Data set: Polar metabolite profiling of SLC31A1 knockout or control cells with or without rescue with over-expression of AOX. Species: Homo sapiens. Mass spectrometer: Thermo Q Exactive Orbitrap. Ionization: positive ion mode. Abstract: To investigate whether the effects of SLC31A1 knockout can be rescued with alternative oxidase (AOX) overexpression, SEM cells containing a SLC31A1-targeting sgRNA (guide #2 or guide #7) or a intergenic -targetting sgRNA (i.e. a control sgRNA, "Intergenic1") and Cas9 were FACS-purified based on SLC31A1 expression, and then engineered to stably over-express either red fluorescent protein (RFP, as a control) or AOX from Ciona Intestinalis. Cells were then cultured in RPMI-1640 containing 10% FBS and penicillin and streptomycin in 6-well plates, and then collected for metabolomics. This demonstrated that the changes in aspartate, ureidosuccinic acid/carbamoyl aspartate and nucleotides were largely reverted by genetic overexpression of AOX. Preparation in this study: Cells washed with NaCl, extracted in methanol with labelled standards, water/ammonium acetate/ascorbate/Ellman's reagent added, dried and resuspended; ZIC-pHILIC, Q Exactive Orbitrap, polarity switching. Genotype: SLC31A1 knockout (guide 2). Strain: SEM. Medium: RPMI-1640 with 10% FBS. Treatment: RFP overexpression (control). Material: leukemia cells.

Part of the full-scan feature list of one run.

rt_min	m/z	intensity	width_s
2.45	156.138	8.8e4	58
2.45	198.113	8.5e4	42
2.45	219.057	7.0e4	39
2.45	136.112	5.7e4	47
2.45	261.087	5.2e4	20
2.45	165.102	5.1e4	27
2.45	219.113	4.8e4	11
2.48	169.133	1.3e5	33
2.48	209.138	5.7e4	20
2.48	222.076	4.8e4	18
2.48	197.128	4.5e4	20
2.50	325.102	3.9e5	54
2.50	216.123	2.4e5	38
2.50	172.133	1.9e5	79
2.50	174.149	1.3e5	33
2.50	227.103	9.9e4	49
2.50	220.072	7.9e4	24
2.50	338.097	7.5e4	26
2.50	211.108	6.8e4	38
2.50	452.321	4.4e4	12
2.53	256.175	3.2e5	36
2.53	283.030	2.3e5	30
2.53	193.163	1.7e5	30
2.53	240.152	1.4e5	29
2.53	294.054	1.4e5	27
2.53	461.009	1.4e5	29
2.53	439.026	1.2e5	30
2.53	211.045	1.1e5	26
2.53	568.990	1.0e5	26
2.53	398.046	9.4e4	36
2.53	172.097	7.5e4	51
2.53	184.133	7.1e4	30
2.53	160.133	7.1e4	76
2.53	136.076	5.9e4	39
2.53	353.115	5.8e4	12
2.53	361.050	5.0e4	14
2.53	371.107	5.0e4	30
2.53	451.062	4.7e4	17
2.53	405.139	4.2e4	15
2.55	120.068	1.8e5	33
2.55	355.171	1.2e5	17
2.55	376.058	8.2e4	33
2.55	196.080	6.0e4	20
2.55	280.100	5.9e4	41
2.55	178.098	5.9e4	29
2.55	341.169	5.7e4	27
2.55	247.088	5.2e4	30
2.55	239.079	4.8e4	18
2.58	351.081	3.3e5	29
2.58	347.079	2.3e5	17
2.58	196.097	1.6e5	36
2.58	234.077	9.8e4	44
2.58	177.112	9.2e4	33
2.58	761.986	7.4e4	27
2.58	136.022	5.4e4	57
2.58	241.071	4.8e4	9
2.58	421.134	4.0e4	14
2.60	168.123	4.0e5	32
2.60	130.086	2.1e5	42
2.60	168.079	1.2e5	36
2.60	89.060	9.2e4	35
2.60	167.076	7.8e4	17
2.60	181.097	5.5e4	39
2.60	155.045	4.3e4	20
2.60	154.086	4.1e4	15
2.60	221.092	3.8e4	8
2.60	140.090	3.5e4	8
2.63	279.097	2.7e5	36
2.63	388.056	1.3e5	26
2.63	133.086	1.1e5	38
2.63	197.045	8.0e4	18
2.63	213.123	7.1e4	38
2.63	124.076	7.1e4	69
2.63	343.039	7.1e4	21
2.63	227.066	6.5e4	14
2.63	132.102	5.4e4	14
2.63	119.060	4.9e4	21
2.63	249.087	4.7e4	20
2.65	251.102	2.3e5	37
2.65	462.966	8.4e4	39
2.65	186.113	5.3e4	18
2.65	148.087	5.1e4	30
2.65	360.180	5.1e4	23
2.65	166.086	5.0e4	41
2.65	174.113	4.7e4	32
2.65	270.103	4.4e4	21
2.68	199.097	2.0e5	36
2.68	250.118	1.6e5	60
2.68	212.055	1.5e5	52
2.68	298.096	1.3e5	30
2.68	228.087	7.9e4	45
2.68	241.082	7.5e4	52
2.68	421.016	7.3e4	27
2.68	183.113	7.3e4	29
2.68	135.055	5.2e4	26
2.68	152.082	4.9e4	8
2.68	79.029	4.4e4	27
2.70	214.107	3.0e5	36
2.70	167.089	1.0e5	23
2.70	355.063	8.7e4	46
2.70	554.104	8.6e4	32
2.70	341.042	7.5e4	46
2.70	167.088	7.4e4	26
2.70	142.086	6.8e4	51
2.70	103.955	6.4e4	17
2.70	105.033	4.8e4	9
2.73	339.081	1.0e5	30
2.73	100.076	7.9e4	49
2.73	260.185	7.7e4	34
2.73	181.026	7.5e4	29
2.73	174.055	5.4e4	9
2.73	233.915	5.1e4	12
2.73	322.102	5.0e4	26
2.73	162.009	4.4e4	8
2.75	208.154	1.6e5	40
2.75	136.063	1.3e5	17
2.75	475.073	1.1e5	21
2.75	167.094	1.0e5	12
2.75	162.103	1.0e5	31
2.75	295.092	9.1e4	45
2.75	278.113	8.6e4	46
2.75	128.051	8.6e4	28
2.75	225.087	5.8e4	25
2.75	349.109	5.7e4	26
2.75	75.055	5.3e4	29
2.75	235.913	5.3e4	12
2.75	363.025	5.2e4	15
2.75	168.102	4.9e4	20
2.75	391.074	4.1e4	9
2.78	134.081	1.8e5	31
2.78	157.170	8.2e4	60
2.78	365.094	4.1e4	8
2.80	278.074	9.6e4	14
2.80	202.180	9.2e4	66
2.80	355.112	8.9e4	39
2.80	216.050	6.9e4	25
2.80	199.071	5.2e4	17
2.80	478.091	5.0e4	27
2.83	200.055	3.1e5	34
2.83	332.330	1.3e5	47
2.83	188.128	1.1e5	31
2.83	123.040	6.1e4	53
2.83	324.064	5.8e4	9
2.83	151.050	5.1e4	37
2.83	171.065	4.5e4	9
2.85	273.060	1.3e5	27
2.85	198.076	1.1e5	36
2.85	141.055	7.4e4	25
2.85	248.078	5.0e4	25
2.85	147.055	3.6e4	17
2.88	304.299	3.6e5	37
2.88	170.118	2.3e5	33
2.88	172.116	7.2e4	76
2.88	153.091	5.1e4	31
2.88	126.074	4.5e4	15
2.90	340.113	1.6e5	43
2.90	271.092	1.5e5	34
2.90	268.129	1.2e5	43
2.90	524.097	9.4e4	46
2.90	229.155	9.3e4	51
2.90	142.123	9.2e4	30
2.90	216.196	4.6e4	12
2.90	184.097	4.6e4	27
2.93	124.063	4.1e5	42
2.93	141.066	2.7e5	33
2.93	297.107	2.6e5	48
2.93	498.879	2.4e5	22
2.93	239.102	1.8e5	28
2.93	170.045	1.5e5	40
2.93	215.139	1.0e5	30
2.93	170.092	1.0e5	28
2.93	188.055	8.3e4	39
2.93	283.092	7.1e4	46
2.93	500.875	5.6e4	22
2.93	160.060	3.9e4	8
2.95	188.092	1.9e5	45
2.95	192.087	1.8e5	10
2.95	197.092	1.5e5	46
2.95	280.129	6.9e4	31
2.95	96.044	5.7e4	27
2.95	445.108	4.9e4	15
2.95	369.091	4.6e4	15
2.98	253.082	8.3e4	31
2.98	184.084	8.1e4	21
2.98	472.914	5.8e4	12
3.00	246.170	4.0e5	31
3.00	136.087	1.6e5	21
3.00	196.061	1.6e5	57
3.00	243.112	1.4e5	16
3.00	299.086	9.5e4	32
3.00	484.900	8.6e4	24
3.03	162.076	3.8e5	21
3.03	910.845	2.7e5	18
3.03	303.070	1.7e5	16
3.03	218.102	1.6e5	30
3.03	140.071	1.1e5	34
3.03	113.107	8.3e4	106
3.03	267.097	7.9e4	52
3.03	128.071	7.1e4	92
3.03	460.070	7.0e4	9
